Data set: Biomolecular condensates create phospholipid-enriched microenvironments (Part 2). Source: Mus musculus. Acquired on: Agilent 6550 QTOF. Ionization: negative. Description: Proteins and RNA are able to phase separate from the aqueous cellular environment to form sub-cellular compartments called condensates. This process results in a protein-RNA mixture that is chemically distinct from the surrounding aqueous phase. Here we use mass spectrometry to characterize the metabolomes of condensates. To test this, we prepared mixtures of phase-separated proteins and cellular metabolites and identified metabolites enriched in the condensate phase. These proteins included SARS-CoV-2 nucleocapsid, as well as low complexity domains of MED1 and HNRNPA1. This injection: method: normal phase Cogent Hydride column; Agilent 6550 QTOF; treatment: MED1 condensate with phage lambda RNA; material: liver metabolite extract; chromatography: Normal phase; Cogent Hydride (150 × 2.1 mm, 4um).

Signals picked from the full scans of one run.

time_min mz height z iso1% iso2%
1.12 231.997 1.4e4 - - -
1.12 645.084 1.1e4 - - -
1.14 329.036 2.9e4 - - -
1.14 865.502 2.5e4 1 60 -
1.14 696.025 2.0e4 - - -
1.14 674.031 1.6e4 - - -
1.15 94.995 3.3e4 - - -
1.15 300.009 1.4e4 - - -
1.15 272.003 1.4e4 - - -
1.15 634.045 1.3e4 - - -
1.17 234.005 1.9e4 - - -
1.17 433.069 1.9e4 - - -
1.17 264.993 1.6e4 - - -
1.17 1036.007 1.5e4 - - -
1.17 254.007 1.4e4 - - -
1.17 223.025 1.2e4 - - -
1.17 413.013 1.2e4 - - -
1.19 155.866 3.4e4 - - -
1.19 122.976 2.2e4 - - -
1.19 200.993 1.9e4 - - -
1.19 508.045 1.9e4 - - -
1.19 313.065 1.5e4 - - -
1.19 649.070 1.5e4 - - -
1.19 394.999 1.4e4 - - -
1.19 391.093 1.4e4 - - -
1.19 212.997 1.3e4 - - -
1.19 374.010 1.3e4 - - -
1.19 799.129 1.3e4 - - -
1.19 614.025 1.2e4 - - -
1.20 431.088 2.5e4 - - -
1.20 422.229 2.0e4 - - -
1.20 126.905 1.8e4 - - -
1.20 115.004 1.7e4 - - -
1.20 419.078 1.7e4 - - -
1.20 795.028 1.4e4 - - -
1.20 194.012 1.3e4 - - -
1.20 773.027 1.3e4 - - -
1.20 174.041 1.3e4 - - -
1.20 348.026 1.2e4 - - -
1.20 688.027 1.2e4 - - -
1.20 566.019 1.1e4 - - -
1.20 301.002 1.1e4 - - -
1.20 859.033 1.1e4 - - -
1.20 863.032 1.1e4 - - -
1.22 132.954 4.0e4 - - -
1.22 435.083 3.6e4 - - -
1.22 317.036 3.2e4 - - -
1.22 183.005 2.9e4 - - -
1.22 351.010 1.8e4 - - -
1.22 373.083 1.7e4 - - -
1.22 416.088 1.6e4 - - -
1.22 665.022 1.4e4 - - -
1.22 384.013 1.4e4 - - -
1.22 353.010 1.3e4 - - -
1.22 879.035 1.1e4 - - -
1.22 514.020 1.1e4 - - -
1.22 871.032 1.1e4 - - -
1.22 636.031 1.1e4 - - -
1.23 797.515 2.8e4 - - -
1.23 790.379 2.4e4 - - -
1.23 173.057 2.2e4 - - -
1.23 135.971 2.2e4 - - -
1.23 196.997 2.1e4 - - -
1.23 631.019 1.6e4 1 66 -
1.23 385.101 1.6e4 - - -
1.23 471.008 1.5e4 - - -
1.23 161.011 1.5e4 - - -
1.23 270.004 1.5e4 - - -
1.23 403.010 1.4e4 - - -
1.23 167.002 1.4e4 - - -
1.23 375.006 1.3e4 - - -
1.23 340.042 1.3e4 - - -
1.23 351.047 1.3e4 - - -
1.23 694.027 1.2e4 - - -
1.23 332.013 1.2e4 - - -
1.23 823.032 1.2e4 - - -
1.23 845.030 1.2e4 - - -
1.25 89.025 3.6e4 - - -
1.25 328.169 2.4e4 - - -
1.25 435.010 1.5e4 - - -
1.25 515.014 1.5e4 - - -
1.25 667.021 1.5e4 - - -
1.25 57.034 1.4e4 - - -
1.25 737.024 1.4e4 - - -
1.25 138.891 1.4e4 - - -
1.25 741.027 1.4e4 - - -
1.25 693.022 1.4e4 - - -
1.25 749.024 1.3e4 - - -
1.25 434.014 1.3e4 - - -
1.25 803.032 1.3e4 - - -
1.25 755.025 1.3e4 - - -
1.25 825.029 1.3e4 - - -
1.25 604.023 1.3e4 - - -
1.25 330.162 1.3e4 - - -
1.25 439.010 1.2e4 - - -
1.25 286.002 1.2e4 - - -
1.25 811.030 1.2e4 - - -
1.25 767.027 1.1e4 - - -
1.25 402.009 1.1e4 - - -
1.25 518.017 1.1e4 - - -
1.27 636.277 2.4e4 - - -
1.27 339.010 1.5e4 - - -
1.27 565.016 1.4e4 - - -
1.27 218.007 1.2e4 - - -
1.27 329.006 1.2e4 - - -
1.27 829.031 1.2e4 - - -
1.28 686.269 4.2e4 - - -
1.28 809.563 3.5e4 1 59 44
1.28 714.300 3.2e4 - - -
1.28 100.934 2.7e4 - - -
1.28 517.009 1.9e4 - - -
1.28 537.014 1.7e4 - - -
1.28 394.996 1.6e4 - - -
1.28 347.997 1.5e4 - - -
1.28 1195.527 1.5e4 - - -
1.28 711.023 1.4e4 - - -
1.28 661.024 1.4e4 - - -
1.28 421.009 1.3e4 - - -
1.28 312.010 1.3e4 - - -
1.28 222.985 1.2e4 - - -
1.30 358.997 3.3e4 - - -
1.30 658.238 2.6e4 - - -
1.30 132.923 2.2e4 - - -
1.30 254.991 2.0e4 - - -
1.30 280.986 2.0e4 - - -
1.30 535.006 1.8e4 - - -
1.30 263.000 1.5e4 - - -
1.30 747.027 1.2e4 - - -
1.32 774.971 3.4e4 - - -
1.32 376.990 3.4e4 - - -
1.32 495.303 2.4e4 - - -
1.32 579.348 2.2e4 - - -
1.32 242.991 2.2e4 - - -
1.32 405.009 2.2e4 - - -
1.32 426.993 2.1e4 - - -
1.32 935.318 2.1e4 - - -
1.32 549.012 2.1e4 - - -
1.32 485.004 2.0e4 - - -
1.32 452.999 2.0e4 - - -
1.32 325.002 1.4e4 - - -
1.32 465.010 1.4e4 - - -
1.32 553.013 1.4e4 - - -
1.32 931.036 1.3e4 - - -
1.32 389.004 1.3e4 - - -
1.32 375.004 1.3e4 - - -
1.32 361.008 1.2e4 - - -
1.32 445.011 1.2e4 - - -
1.32 634.023 1.1e4 - - -
1.33 564.344 3.8e4 - - -
1.33 621.305 3.4e4 - - -
1.33 435.002 2.3e4 - - -
1.33 407.009 1.6e4 - - -
1.33 337.003 1.5e4 - - -
1.33 571.016 1.4e4 - - -
1.33 421.002 1.4e4 - - -
1.33 559.012 1.4e4 - - -
1.33 635.020 1.4e4 - - -
1.33 457.013 1.4e4 - - -
1.33 236.999 1.3e4 - - -
1.33 241.010 1.3e4 - - -
1.33 803.025 1.2e4 - - -
1.33 580.021 1.1e4 - - -
1.35 417.243 4.2e4 - - -
1.35 481.222 3.4e4 - - -
1.35 402.999 2.0e4 - - -
1.35 585.536 1.9e4 - - -
1.35 289.006 1.5e4 - - -
1.35 415.006 1.4e4 - - -
1.35 416.017 1.3e4 - - -
1.37 501.443 2.5e4 - - -
1.37 487.428 2.3e4 - - -
1.37 529.474 2.2e4 - - -
1.37 543.489 2.2e4 - - -
1.37 515.458 2.1e4 - - -
1.37 571.520 1.9e4 - - -
1.37 401.009 1.5e4 - - -
1.37 530.019 1.1e4 - - -
1.38 262.016 2.3e4 - - -
1.38 557.505 1.8e4 - - -
1.38 313.004 1.4e4 - - -
1.38 439.006 1.2e4 - - -
1.38 331.001 1.2e4 - - -
1.38 250.997 1.1e4 - - -
1.38 674.026 1.0e4 - - -
1.40 371.281 3.1e4 - - -
1.40 356.139 2.5e4 - - -
1.40 471.202 2.2e4 - - -
1.40 292.990 2.0e4 - - -
1.40 603.257 2.0e4 - - -
1.40 275.022 1.6e4 - - -
1.40 548.021 1.1e4 - - -
1.42 337.143 4.0e4 - - -
1.42 187.098 4.0e4 - - -
1.42 390.241 3.8e4 - - -
1.42 425.363 3.2e4 - - -
1.42 343.248 2.4e4 - - -
1.42 352.009 1.7e4 - - -
1.42 370.998 1.6e4 - - -
1.42 307.004 1.6e4 - - -
1.42 329.020 1.2e4 - - -
